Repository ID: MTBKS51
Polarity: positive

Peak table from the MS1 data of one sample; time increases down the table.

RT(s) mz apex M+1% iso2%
887 660.643 6.6e1 - -
887 581.585 5.6e1 - -
887 435.377 5.5e1 - -
887 487.392 5.3e1 - -
887 427.413 4.9e1 - -
887 658.637 4.7e1 - -
887 397.353 4.5e1 - -
887 541.552 4.3e1 - -
888 465.423 1.1e2 - -
888 615.511 6.5e1 - -
888 571.488 6.5e1 - -
888 445.344 5.8e1 - -
888 607.589 5.5e1 - -
888 142.995 5.2e1 - -
888 145.960 4.4e1 - -
888 432.360 4.1e1 - -
888 559.496 5.7e1 - -
888 589.555 5.4e1 - -
888 672.646 3.8e1 - -
889 284.921 6.6e1 - -
889 335.279 5.2e1 - -
889 674.661 4.1e1 - -
889 620.614 1.1e2 - -
889 614.485 1.0e2 - -
889 521.485 9.5e1 - -
889 596.603 9.5e1 - -
889 549.515 8.4e1 - -
889 439.403 8.2e1 - -
889 434.373 8.0e1 - -
889 394.350 5.5e1 - -
889 649.632 4.1e1 - -
890 548.521 1.5e2 - -
890 455.447 1.0e2 - -
890 447.367 5.3e1 - -
890 444.455 3.5e1 - -
890 624.624 8.4e1 - -
890 423.366 7.7e1 - -
890 513.424 6.3e1 - -
890 612.533 5.9e1 - -
891 540.453 9.7e1 - -
891 396.355 8.6e1 - -
891 500.425 7.6e1 - -
891 656.604 5.3e1 - -
891 664.671 5.2e1 - -
891 245.888 4.2e1 - -
891 666.676 3.7e1 - -
891 548.516 1.7e2 - -
891 453.426 1.2e2 - -
891 515.437 6.3e1 - -
891 461.388 5.9e1 - -
891 499.397 4.5e1 - -
891 668.617 3.9e1 - -
892 488.427 1.3e2 - -
892 283.289 1.2e2 - -
892 586.527 9.3e1 - -
892 477.427 9.2e1 - -
892 422.378 9.0e1 - -
892 500.422 7.4e1 - -
892 605.578 5.4e1 - -
892 366.326 5.1e1 - -
892 659.516 4.2e1 - -
892 406.350 3.8e1 - -
892 165.992 3.7e1 - -
892 572.510 1.1e2 - -
892 537.520 1.0e2 - -
892 533.482 1.0e2 - -
892 634.628 9.2e1 - -
892 539.534 8.8e1 - -
892 660.633 8.1e1 - -
892 425.387 6.4e1 - -
892 640.577 5.4e1 - -
892 271.289 4.9e1 - -
892 443.441 4.9e1 - -
892 541.452 4.2e1 - -
893 563.532 9.3e1 - -
893 549.525 8.5e1 - -
893 284.917 6.7e1 - -
893 472.389 4.4e1 - -
893 616.578 1.0e2 - -
893 658.514 8.7e1 - -
893 619.598 7.0e1 - -
893 485.396 6.0e1 - -
893 513.519 4.4e1 - -
893 684.629 3.7e1 - -
894 566.562 1.6e2 - -
894 552.548 1.5e2 - -
894 582.587 9.4e1 - -
894 587.537 5.1e1 - -
894 397.360 4.9e1 - -
894 486.507 4.3e1 - -
894 458.470 4.0e1 - -
895 448.393 9.4e1 - -
895 512.424 8.1e1 - -
895 612.553 7.5e1 - -
895 441.431 7.4e1 - -
895 575.533 7.2e1 - -
895 398.376 5.4e1 - -
895 671.607 3.6e1 - -
895 634.620 1.0e2 - -
895 531.467 9.2e1 - -
895 411.370 6.1e1 - -
895 635.638 5.2e1 - -
895 647.616 4.9e1 - -
895 457.361 3.5e1 - -
896 650.654 9.8e1 - -
896 460.397 6.8e1 - -
896 432.365 4.4e1 - -
896 438.401 1.9e2 - -
896 448.394 1.0e2 - -
896 514.448 8.9e1 - -
896 421.355 7.0e1 - -
896 366.324 6.7e1 - -
896 631.600 5.5e1 - -
896 664.664 5.5e1 - -
896 637.641 5.4e1 - -
896 458.377 4.4e1 - -
896 597.606 4.3e1 - -
896 245.890 4.3e1 - -
896 663.648 4.3e1 - -
897 479.445 1.5e2 - -
897 498.507 1.2e2 - -
897 577.548 9.3e1 - -
897 702.539 7.3e1 - -
897 446.376 7.2e1 - -
897 688.668 4.7e1 - -
897 607.591 7.6e1 - -
897 660.647 7.2e1 - -
897 527.538 4.9e1 - -
898 584.503 1.0e2 - -
898 489.427 8.7e1 - -
898 658.623 6.7e1 - -
898 700.660 5.7e1 - -
898 633.620 5.6e1 - -
898 555.569 5.6e1 - -
898 145.963 5.3e1 - -
898 541.453 4.7e1 - -
898 572.498 1.6e2 57 -
898 540.550 1.3e2 - -
898 537.515 1.2e2 - -
898 529.453 9.4e1 - -
898 498.401 8.7e1 - -
898 501.420 6.7e1 - -
898 700.675 5.0e1 - -
898 690.682 4.4e1 - -
898 616.446 4.2e1 - -
899 580.576 1.7e2 - -
899 574.528 1.4e2 - -
899 535.506 1.4e2 - -
899 514.441 9.9e1 - -
899 439.405 8.8e1 - -
899 435.372 8.4e1 - -
899 437.395 7.4e1 - -
899 487.393 6.7e1 - -
899 674.654 5.6e1 - -
899 670.619 4.9e1 - -
899 600.540 1.1e2 - -
899 475.410 7.6e1 - -
899 595.601 6.6e1 - -
899 640.594 5.9e1 - -
899 174.967 3.5e1 - -
899 368.330 3.4e1 - -
900 488.431 1.5e2 - -
900 455.441 1.1e2 - -
900 512.414 8.4e1 - -
900 457.462 7.8e1 - -
900 641.566 5.2e1 - -
900 579.561 1.0e2 - -
900 517.452 1.0e2 - -
900 141.966 9.4e1 - -
900 437.385 7.0e1 - -
900 513.431 6.5e1 - -
900 712.652 3.4e1 - -
901 440.428 1.7e2 - -
901 572.514 1.3e2 - -
901 543.472 9.1e1 - -
901 408.368 9.0e1 - -
901 284.916 8.0e1 - -
901 501.429 6.2e1 - -
901 154.980 5.1e1 - -
901 698.629 5.1e1 64 -
901 583.592 4.6e1 - -
901 696.631 3.9e1 - -
901 146.989 3.8e1 - -
901 381.212 3.7e1 - -
901 440.419 1.9e2 - -
901 542.469 1.5e2 - -
901 561.525 1.1e2 - -
901 559.506 8.5e1 - -
901 645.617 5.2e1 - -
901 747.566 3.4e1 - -
902 469.459 1.4e2 - -
902 426.413 1.1e2 - -
902 648.643 1.1e2 - -
902 543.462 7.2e1 - -
902 485.389 6.7e1 - -
902 380.334 5.9e1 - -
902 401.298 5.6e1 - -
902 627.563 4.3e1 - -
902 405.329 3.6e1 - -
902 586.523 1.4e2 - -
902 602.570 1.3e2 - -
902 607.594 8.9e1 - -
902 650.643 8.8e1 - -
902 591.570 8.5e1 - -
902 475.404 7.2e1 - -
902 433.359 6.8e1 - -
902 409.361 6.2e1 - -
902 597.618 5.7e1 - -
902 394.347 5.6e1 - -
902 1243.534 3.6e1 - -
902 363.283 3.6e1 - -
903 556.474 1.3e2 - -
903 512.521 1.2e2 - -
903 612.542 8.4e1 - -
903 677.190 8.2e1 - -
903 638.661 6.9e1 - -
903 527.437 6.7e1 - -
903 647.617 6.6e1 - -
903 427.406 6.3e1 - -
903 568.474 6.0e1 - -
903 458.374 5.7e1 - -
903 472.492 5.5e1 - -
903 610.531 5.4e1 - -
903 639.675 3.9e1 - -
903 442.444 1.3e2 38 -
903 540.449 9.3e1 48 -
903 623.635 7.5e1 - -
903 633.610 6.9e1 - -
903 102.132 6.2e1 - -
904 570.481 1.7e2 - -
904 505.462 1.6e2 - -
904 519.477 1.5e2 - -
904 525.516 1.1e2 - -
904 635.633 6.8e1 - -
904 645.606 6.3e1 - -
904 649.642 5.9e1 - -
904 461.396 5.9e1 - -
904 673.635 4.0e1 - -
904 594.591 1.7e2 - -
904 565.551 1.1e2 - -
904 567.564 1.1e2 - -
904 499.507 6.7e1 - -
904 631.600 6.6e1 - -
904 670.616 6.6e1 - -
904 425.387 6.3e1 - -
904 459.363 6.2e1 - -
904 458.477 5.9e1 - -
904 241.892 5.9e1 - -
904 414.417 5.8e1 - -
904 398.374 5.6e1 - -
904 678.207 5.5e1 - -
904 379.309 5.4e1 - -
904 637.269 5.1e1 - -
904 663.662 5.0e1 - -
904 351.269 3.8e1 - -
904 696.648 3.5e1 - -
905 223.994 1.6e2 23 -
905 540.546 1.5e2 - -
905 529.447 1.1e2 - -
905 646.624 1.0e2 - -
905 643.258 6.7e1 53 -
905 409.356 6.2e1 - -
905 443.347 5.2e1 - -
905 679.194 5.0e1 - -
905 639.653 5.0e1 - -
905 669.257 4.8e1 - -
905 704.697 4.6e1 - -
905 657.603 4.0e1 - -
905 453.786 4.0e1 - -
905 636.632 1.2e2 - -
905 440.358 8.2e1 - -
905 420.361 6.6e1 - -
905 391.298 6.4e1 - -
905 245.889 4.6e1 - -
905 149.028 4.6e1 - -
905 676.182 3.9e1 - -
905 702.692 3.6e1 - -
905 339.279 3.6e1 - -
905 687.271 3.4e1 - -
906 1241.525 8.4e1 - -
906 653.263 5.8e1 - -
906 661.641 5.0e1 - -
906 401.291 4.7e1 - -
906 158.974 4.4e1 - -
906 393.327 4.2e1 - -
906 137.970 3.5e1 - -
906 655.280 3.4e1 - -
906 584.514 1.3e2 - -
906 567.576 9.8e1 - -
906 284.919 9.2e1 - -
906 678.230 6.3e1 - -
906 158.969 5.9e1 - -
906 541.446 5.7e1 - -
906 542.574 4.4e1 - -
906 384.363 3.9e1 - -
907 439.400 1.0e2 - -
907 559.511 8.4e1 - -
907 485.489 7.9e1 - -
907 444.464 5.5e1 - -
907 429.320 3.7e1 - -
907 660.504 3.6e1 - -
907 553.549 1.1e2 - -
907 593.586 1.0e2 - -
907 670.609 8.8e1 - -
907 486.400 5.9e1 - -
908 600.541 1.6e2 - -
908 141.989 1.6e2 - -
908 455.441 1.2e2 - -
908 571.490 1.0e2 - -
908 595.593 8.7e1 - -
908 633.611 8.5e1 - -
908 449.386 8.4e1 - -
908 419.341 6.1e1 - -
908 700.666 4.8e1 - -
908 458.370 4.7e1 - -
908 436.394 1.3e2 - -
908 498.405 1.0e2 - -
908 380.331 6.6e1 - -
908 473.381 6.4e1 - -
908 760.587 6.2e1 - -
908 652.664 5.9e1 - -
908 665.678 4.6e1 - -
908 185.997 3.5e1 - -
908 117.966 3.4e1 - -
909 594.598 1.8e2 - -
909 598.530 1.2e2 - -
909 644.605 1.2e2 - -
909 619.592 9.0e1 - -
909 684.622 8.2e1 48 -
909 447.371 8.1e1 - -
909 499.406 8.0e1 - -
909 527.428 7.7e1 - -
909 394.348 6.6e1 - -
909 420.363 5.8e1 - -
909 672.514 5.2e1 - -
909 114.020 4.0e1 - -
909 429.420 3.9e1 - -
909 418.350 3.4e1 - -
909 243.890 1.1e2 - -
909 422.375 1.0e2 - -
909 421.356 8.7e1 - -
909 397.279 7.3e1 - -
909 494.811 5.1e1 - -
909 629.592 4.7e1 - -
909 357.264 4.3e1 - -
909 339.277 3.8e1 - -
910 423.360 9.6e1 - -
910 284.915 9.1e1 - -
910 428.426 9.0e1 - -
910 425.387 8.7e1 - -
910 445.345 8.5e1 - -
910 658.626 7.7e1 - -
910 617.570 7.5e1 - -
910 513.425 6.8e1 - -
910 746.569 6.6e1 63 -
910 443.341 6.1e1 - -
910 286.912 5.0e1 - -
910 406.351 3.9e1 - -
910 542.468 1.8e2 - -
910 436.397 1.3e2 - -
910 426.409 1.2e2 - -
910 593.576 1.1e2 - -
910 609.618 1.0e2 - -
910 475.401 9.2e1 - -
910 637.647 7.9e1 - -
910 555.562 7.8e1 - -
910 677.665 6.1e1 - -
910 690.685 5.9e1 - -
910 686.534 4.4e1 - -
910 687.654 3.9e1 - -
911 537.514 1.6e2 - -
911 551.533 1.6e2 - -
911 440.357 1.1e2 - -
911 412.390 8.2e1 - -
911 142.996 7.2e1 - -
911 528.544 6.0e1 - -
911 401.298 5.9e1 - -
911 431.340 4.9e1 - -
911 714.685 3.8e1 - -
911 188.983 3.6e1 - -
911 483.471 1.9e2 - -
911 474.411 1.1e2 - -
911 571.496 1.0e2 - -
911 647.626 7.7e1 - -
911 678.672 7.0e1 - -
911 541.557 6.8e1 - -
911 165.996 6.7e1 - -
911 486.506 6.6e1 - -
911 407.339 5.4e1 - -
911 302.904 5.3e1 - -
911 382.346 4.7e1 - -
911 624.523 4.6e1 - -
911 282.223 4.4e1 - -
911 283.283 3.7e1 - -
912 460.394 8.5e1 - -
912 568.477 8.4e1 - -
912 569.578 7.4e1 - -
912 473.374 7.1e1 - -
912 351.279 3.9e1 - -
912 410.366 1.4e2 - -
